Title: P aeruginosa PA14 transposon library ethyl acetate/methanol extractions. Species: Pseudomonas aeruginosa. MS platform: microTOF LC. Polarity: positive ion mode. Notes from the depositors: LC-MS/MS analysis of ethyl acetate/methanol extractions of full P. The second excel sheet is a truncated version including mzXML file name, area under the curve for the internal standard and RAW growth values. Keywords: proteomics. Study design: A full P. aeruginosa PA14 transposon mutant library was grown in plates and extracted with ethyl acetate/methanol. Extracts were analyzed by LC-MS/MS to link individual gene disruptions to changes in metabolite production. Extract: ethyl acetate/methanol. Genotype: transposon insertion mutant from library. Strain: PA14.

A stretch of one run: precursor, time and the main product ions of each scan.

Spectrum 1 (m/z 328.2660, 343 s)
m/z = 328.264,326.250,159.067,184.075,172.075,186.088,198.101,146.024,242.130,217.104,185.088,282.197,145.048,278.154,245.103,188.072,296.015,200.108,289.135,193.070,284.203,237.118,326.673
INTENSITY = 100,43,32,16,15,6,5,4,4,4,4,3,3,3,3,3,3,2,2,2,2,2,2

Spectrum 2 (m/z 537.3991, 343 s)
m/z = 153.126,181.154,537.394,154.130,163.147,164.149,182.165,199.164,171.140,135.116,155.132,283.259,136.116,172.145,183.165,200.170,273.180,111.083,244.756,279.111,82.070,156.146,498.272,201.181,293.214,69.072,497.277,99.066,123.123,190.149,365.047,251.038,139.152,81.057,233.150,109.104
INTENSITY = 100,77,50,48,45,37,35,27,25,18,17,13,12,11,10,10,9,8,8,8,8,8,7,7,6,6,6,6,6,6,6,5,5,5,5,5

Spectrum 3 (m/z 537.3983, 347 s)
m/z = 153.127,537.392,181.159,171.134,163.151,154.131,182.161,135.114,164.150,107.082,497.270,121.101,199.162,441.201,200.166,283.259,122.099,155.136,85.030,93.076,125.097,112.123,85.100,165.153,173.149,200.103,340.308,123.116,84.086,109.104,172.142,150.128,83.043,136.116,183.165,99.079
INTENSITY = 100,93,87,55,44,39,32,23,23,21,15,15,15,14,13,12,11,10,10,10,10,9,9,9,9,9,9,8,8,8,8,7,7,7,7,7

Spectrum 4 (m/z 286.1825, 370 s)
m/z = 286.184,186.055,175.062,146.057,202.085,188.068,174.052,147.058,172.072,175.155,212.108,284.150,229.118,284.339,159.063,214.093,200.067,201.075,184.074,268.178,158.063,161.050,199.095,227.135,144.044,176.074,187.059
INTENSITY = 100,45,38,22,19,14,9,8,8,6,6,5,5,5,5,5,5,5,5,5,4,4,4,3,3,3,3

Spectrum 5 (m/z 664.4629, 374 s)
m/z = 495.267,439.199,551.331,607.392,496.265,383.142,552.334,440.204,384.140,608.394,307.110,327.079,497.287,251.046,553.337,363.175,441.211,328.105,221.114,149.831,385.157,143.021,147.113,468.289,664.472,386.146,364.379,410.350,563.285,661.608
INTENSITY = 100,93,81,41,35,30,29,24,12,11,11,11,9,8,8,6,4,4,4,3,3,3,3,3,2,2,2,2,2,2

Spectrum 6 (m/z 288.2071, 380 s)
m/z = 286.181,186.059,288.211,175.060,272.196,188.068,273.205,176.068,189.072,174.049,158.063,183.071,159.064,258.185,146.063,172.072,214.085,162.059,259.188,148.073,147.051,160.073,129.056,274.220,202.094,230.162,117.081,276.191,192.062,232.168,187.059
INTENSITY = 100,80,69,65,43,25,24,15,13,12,12,11,11,10,10,10,9,8,8,8,8,7,7,7,6,6,6,6,5,5,5

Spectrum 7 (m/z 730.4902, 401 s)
m/z = 686.431,685.428,687.440,688.422,144.073,237.224,154.112,403.404,247.956,558.163,591.521,265.250,419.252,689.416
INTENSITY = 100,51,34,11,8,5,5,4,4,4,4,3,3,3

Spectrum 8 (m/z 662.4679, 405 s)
m/z = 495.263,551.327,439.200,607.389,383.139,552.335,496.267,440.204,608.396,327.072,147.112,133.084,166.096,333.184,363.162,179.125,557.384,155.096,87.046,289.016,521.808,328.068,332.173,260.165,384.169,221.142,333.091,307.017,296.301,300.242,307.106,553.366,495.923,550.932,627.480
INTENSITY = 100,65,62,49,39,38,34,23,14,10,9,8,6,6,6,6,5,5,5,5,5,5,5,4,4,4,4,4,4,4,4,4,3,3,3

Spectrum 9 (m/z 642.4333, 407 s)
m/z = 642.426,640.576,133.076,640.398,290.296,502.349,197.076,288.193,313.348,390.176,484.945,265.158,464.227,537.400,485.367
INTENSITY = 100,7,6,6,6,6,6,6,5,5,5,5,5,5,4

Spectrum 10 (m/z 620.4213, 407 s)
m/z = 620.413,240.961,579.334,409.140,577.337,578.348,166.096,242.955,410.138,243.958,79.044,267.145,580.354,102.070,144.074,417.273,188.943,329.101,582.355,287.144,452.220,544.352,260.148,419.228,333.195,618.442,581.321
INTENSITY = 100,27,16,16,15,11,7,7,7,6,6,6,6,6,6,6,5,5,5,5,5,5,4,4,4,4,3

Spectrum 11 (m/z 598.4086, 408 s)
m/z = 598.403,596.295,581.370,144.074,111.076,188.106,221.132,237.118,425.227,333.172,340.248,561.302,479.234,133.091,175.061,283.258,396.395,594.878,301.098,428.207,466.262,198.088,595.354,215.079,497.315,272.211,411.201,415.205,497.120,177.117,329.101,343.242,382.383,401.398,563.358
INTENSITY = 100,79,20,15,9,9,8,7,7,7,7,7,7,7,7,7,6,6,6,6,6,6,6,5,5,5,5,5,5,5,5,5,5,5,5

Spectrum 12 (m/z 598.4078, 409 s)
m/z = 144.074,596.296,188.107,166.088,229.147,283.162,596.020,419.255,133.080,89.055,347.352,177.112,557.443,284.085,497.274,377.203,470.276,596.486
INTENSITY = 100,96,52,47,42,41,41,39,38,32,32,30,30,28,27,25,25,24

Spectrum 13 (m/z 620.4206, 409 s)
m/z = 240.957,537.405,166.088,579.327,210.117,242.954,362.288,411.150,580.313,144.074,375.213,577.343,578.344,560.352,573.357,543.304,409.141,331.197,443.265,270.185,415.270
INTENSITY = 100,47,42,41,32,32,30,30,28,27,24,23,23,22,21,20,19,18,18,18,17

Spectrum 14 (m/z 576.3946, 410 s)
m/z = 576.386,543.265,349.184,409.145,515.782,89.061,242.994,116.017,241.952,259.158,166.096,407.796,551.320,240.958,544.284,186.946,363.150,499.340,488.215,574.426,562.723,361.138,456.337,355.213,421.241,573.381,403.265,573.519
INTENSITY = 100,13,11,9,9,8,8,7,7,7,6,6,6,6,6,6,6,6,6,6,5,5,5,5,4,4,4,4

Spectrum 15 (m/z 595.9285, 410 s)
m/z = 89.061,144.074,85.100,456.882,155.080,116.069,133.084,216.128,333.184,265.179,567.299,117.088,430.276,549.481,329.263,551.305,103.071,565.372,591.385,557.413,537.417
INTENSITY = 100,100,93,78,73,71,68,63,63,61,61,59,59,59,56,51,49,49,49,46,37

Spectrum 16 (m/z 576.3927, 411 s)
m/z = 576.390,504.754,377.229,152.149,409.163,499.369,186.946,445.181,85.100,240.962,539.324,544.369,305.077,413.286,449.339,537.295,573.385
INTENSITY = 100,5,4,4,4,4,3,3,3,3,3,3,3,2,2,2,2

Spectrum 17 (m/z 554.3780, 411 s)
m/z = 554.377,144.075,285.269,229.147,83.049,203.181,183.148,332.220,551.372,552.446,463.254,550.633,551.611,181.127,174.051,269.160,429.286,392.219,449.271,552.669,177.109
INTENSITY = 100,8,8,7,7,7,6,6,6,6,5,5,5,5,5,5,4,4,4,4,4

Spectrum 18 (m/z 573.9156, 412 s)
m/z = 175.062,337.059,248.078,199.050,370.359,571.331,286.174,200.094,298.186,148.034,273.085,275.111,288.204,171.079,272.096,475.350,300.220,559.810,155.176,205.121,385.044,570.539,319.084,383.332,445.200,312.323,143.013,289.158,292.113,304.253,481.415,525.287,335.154,545.395
INTENSITY = 100,61,56,55,55,53,52,50,45,44,44,44,44,42,42,42,41,41,39,39,39,39,36,36,36,34,33,33,31,31,31,31,30,30

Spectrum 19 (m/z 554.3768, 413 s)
m/z = 338.137,428.231,274.172,210.145,265.170,297.103,332.218,419.217,191.056,316.301,288.248,497.392,276.160,495.276,270.186,550.469,552.490,197.139,285.280,311.310,354.290,431.946
INTENSITY = 100,90,85,82,77,77,69,62,59,59,56,56,54,54,51,51,51,49,49,49,49,49

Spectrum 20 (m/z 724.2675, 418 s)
m/z = 683.237,685.436,684.241,685.230,359.040,686.449,381.065,279.116,415.104,400.094,668.218,667.190,369.079,399.082,627.176,550.216,241.193,333.030,686.253,349.054,449.110,669.187,339.240,345.046,413.261,493.163,721.356,186.128,401.098,687.183,351.154,436.129,495.270,216.964,417.119,579.543
INTENSITY = 100,37,29,28,12,11,10,9,9,7,7,7,7,7,7,7,6,6,6,5,5,5,5,5,5,5,5,5,5,5,4,4,4,4,4,4

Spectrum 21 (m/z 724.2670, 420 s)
m/z = 683.233,685.234,684.243,667.199,685.435,686.236,669.209,415.106,381.065,399.076,359.044,721.347,223.052,686.462,333.038,433.118,349.061,271.193,403.113,549.210,589.262,687.234,531.155,416.127,605.320,177.168,315.021,627.164,670.207,334.020,668.201,159.075,295.008,412.044,537.420,150.136
INTENSITY = 100,54,32,18,15,12,11,10,9,9,8,8,5,5,5,4,4,4,4,4,4,4,3,3,3,3,3,3,3,3,3,3,3,3,3,3

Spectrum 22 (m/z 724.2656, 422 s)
m/z = 683.232,685.229,684.234,685.431,667.198,627.176,417.126,333.033,548.182,351.057,686.435,435.117,288.186,415.116,85.100,301.148,437.087,228.945,287.177,351.307,433.104,300.197,311.275,315.020,450.136,551.320,399.065,496.254,578.520,331.058,607.397,704.481,239.046,379.100,388.101,349.223
INTENSITY = 100,45,36,34,28,20,17,14,14,13,12,12,10,10,10,10,9,9,9,9,9,9,9,9,9,9,8,8,8,8,8,8,8,8,7,7

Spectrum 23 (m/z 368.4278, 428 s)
m/z = 368.423,185.883,283.268,284.342,282.271,349.361
INTENSITY = 100,7,7,7,6,6

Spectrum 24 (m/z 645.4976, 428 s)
m/z = 645.492,260.158,309.208,477.337,251.138,589.386,643.304,312.317,643.558
INTENSITY = 100,11,11,9,9,8,8,7,5

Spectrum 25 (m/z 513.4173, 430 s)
m/z = 513.410,316.208,497.160,343.335,331.219,157.102,511.370,289.307,360.323,116.055
INTENSITY = 100,3,3,3,3,2,2,2,2,2

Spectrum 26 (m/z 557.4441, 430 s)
m/z = 557.439,411.976,458.844,497.743,554.885,475.027,190.051,343.134,188.071,199.129,286.161,536.423,540.520,501.333,289.210,555.423,274.143,288.192,358.185
INTENSITY = 100,10,7,7,6,5,5,5,4,4,4,4,4,4,4,4,4,4,4

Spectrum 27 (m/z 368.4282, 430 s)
m/z = 123.115,199.940,366.276,189.174,244.137
INTENSITY = 100,56,56,46,46

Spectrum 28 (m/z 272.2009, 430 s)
m/z = 272.197,270.180,159.065,185.082,186.084,184.074,144.043,183.061,216.099,130.064,198.078,242.139,191.055,146.054,171.077,175.065,187.049,249.927,173.084,168.081,190.050,200.111
INTENSITY = 100,33,24,17,16,16,9,8,8,8,8,7,7,6,6,6,6,6,5,5,5,5

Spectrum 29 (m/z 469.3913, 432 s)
m/z = 469.385,368.350,172.112,311.293,116.053,312.295,369.359,328.315,436.245,412.364,205.192,467.388,258.095,286.183,404.455,412.481,466.426,269.095,429.310,284.256,423.361,395.366,176.058
INTENSITY = 100,30,15,12,8,8,7,7,3,3,2,2,2,2,2,2,2,2,2,2,2,2,1

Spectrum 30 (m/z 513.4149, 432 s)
m/z = 513.414,510.423,471.099,172.118,346.223,116.055,397.282,401.205,221.094,180.166,287.183,497.474,371.160,471.340
INTENSITY = 100,13,10,8,8,7,7,7,7,6,6,6,5,5

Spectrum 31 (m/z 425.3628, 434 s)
m/z = 423.321,407.291,408.296,391.268
INTENSITY = 100,12,5,4

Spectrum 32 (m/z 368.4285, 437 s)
m/z = 368.424,326.332,284.289,285.279,283.259
INTENSITY = 100,7,7,5,5

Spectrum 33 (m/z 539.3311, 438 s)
m/z = 497.281,498.284,441.218,537.374,270.155,198.089,233.871,258.142,260.170,419.231,372.319,499.280,365.170,539.334,284.161,443.320,485.354,272.202,385.158,498.901
INTENSITY = 100,38,16,12,8,8,8,8,8,8,7,6,6,6,6,5,5,5,5,5

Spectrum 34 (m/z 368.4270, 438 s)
m/z = 368.427,284.298,366.373,285.288,85.101,366.189
INTENSITY = 100,11,8,8,6,6

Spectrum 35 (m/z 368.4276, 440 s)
m/z = 368.422,284.300,366.372,285.297,126.090,268.261,202.164
INTENSITY = 100,30,17,10,7,5,5

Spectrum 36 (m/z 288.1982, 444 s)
m/z = 286.179,186.055,176.067,175.065,188.079,174.060,173.086,147.043,267.052,198.080,172.072,187.064,202.092,146.055,160.073,118.062,158.063,148.073,161.042
INTENSITY = 100,41,37,35,26,19,19,18,18,16,14,14,14,14,14,13,13,12,11

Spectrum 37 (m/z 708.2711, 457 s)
m/z = 667.236,669.227,668.237,651.196,333.065,433.112,670.236,685.247,671.205,383.078,417.125,331.057,399.072,299.022,317.036,279.121,385.075,652.215,335.042,448.742,639.960,653.196,654.203,664.557,351.724,177.139,376.187,477.160,353.124,463.071,541.157,611.169,178.118,619.836,686.241,289.188
INTENSITY = 100,45,28,19,12,12,11,9,9,8,6,6,6,6,5,5,5,5,5,4,4,4,4,4,3,3,3,3,3,3,3,3,3,3,3,3

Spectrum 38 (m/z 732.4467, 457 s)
m/z = 526.265,470.204,676.371,258.135,527.264,508.256,184.071,528.263,174.050,198.081,715.637,658.360,452.200,216.146,281.115,191.136,230.170,339.108,426.185,644.354,678.399,673.725,201.131,321.112,410.153,453.195,459.254,471.215,473.382,474.361,730.531,254.259,320.085,454.205,246.083,159.057
INTENSITY = 100,35,35,31,30,27,21,17,16,16,16,11,10,10,10,9,9,9,9,9,9,9,8,8,8,8,8,8,8,8,8,8,8,8,7,7

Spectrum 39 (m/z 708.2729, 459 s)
m/z = 667.232,669.224,668.230,383.087,333.055,317.029,433.118,651.194,436.124,685.232,417.123,678.842,399.090,670.233,584.904,652.220,327.009,401.087,241.187,368.389,463.055,384.095,435.106,609.767,188.158,385.063,299.021,415.099,539.068,552.215,197.128,419.090,686.242,268.165,596.119,635.168
INTENSITY = 100,48,29,19,18,14,11,10,9,8,8,8,7,7,6,6,6,6,6,6,5,5,5,5,5,5,5,5,5,5,4,4,4,4,4,4

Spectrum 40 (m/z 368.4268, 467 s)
m/z = 284.297,324.316,282.291,366.348,303.161
INTENSITY = 100,48,39,39,34
